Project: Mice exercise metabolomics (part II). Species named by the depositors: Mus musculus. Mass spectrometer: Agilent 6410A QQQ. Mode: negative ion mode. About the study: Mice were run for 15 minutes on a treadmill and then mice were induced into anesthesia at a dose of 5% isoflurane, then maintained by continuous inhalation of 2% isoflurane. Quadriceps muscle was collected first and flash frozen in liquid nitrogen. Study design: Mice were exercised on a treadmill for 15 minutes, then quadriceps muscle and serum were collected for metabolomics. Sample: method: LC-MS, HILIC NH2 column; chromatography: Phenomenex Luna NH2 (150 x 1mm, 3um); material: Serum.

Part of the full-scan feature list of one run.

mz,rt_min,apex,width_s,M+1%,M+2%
749.938,16.31,8.4e3,21,-,-
711.980,16.33,2.1e4,38,25,-
842.036,16.33,9.5e3,10,-,-
383.956,16.36,7.9e3,8,-,-
437.922,16.38,8.5e3,8,-,-
696.009,16.39,3.3e4,13,-,-
689.007,16.41,6.0e4,11,25,7
726.962,16.41,4.0e4,10,24,13
658.054,16.41,3.7e4,12,-,-
710.988,16.41,1.7e4,11,-,-
733.964,16.41,1.3e4,15,-,-
748.943,16.41,1.2e4,11,-,-
764.916,16.41,1.2e4,11,28,21
680.036,16.41,1.1e4,12,-,-
1034.010,16.41,9.7e3,10,38,13
1041.009,16.41,8.4e3,12,54,35
1071.964,16.41,8.0e3,10,41,20
1003.055,16.41,7.3e3,10,-,-
365.993,16.43,4.1e4,9,-,-
335.041,16.43,1.2e4,10,28,20
352.017,16.43,7.7e3,10,-,-
717.990,16.43,7.5e3,14,-,-
421.957,16.43,7.1e3,9,-,-
117.031,16.48,1.4e4,6,-,-
133.025,16.49,3.9e4,6,6,-
347.010,16.49,3.7e4,7,12,39
137.039,16.49,2.9e4,6,-,-
384.965,16.49,1.0e4,6,12,44
115.015,16.49,9.2e3,6,-,-
119.030,16.49,9.1e3,6,-,-
175.038,16.51,2.4e4,8,9,4
353.005,16.51,2.2e4,6,13,51
356.998,16.51,8.8e3,10,-,-
87.020,16.51,7.8e3,5,-,-
265.051,16.53,8.1e3,4,-,-
955.942,16.54,1.2e4,59,23,-
427.001,16.58,9.8e3,6,14,9
411.023,16.58,7.7e3,7,31,-
441.976,16.59,1.7e4,7,16,8
134.921,16.59,1.6e4,8,-,-
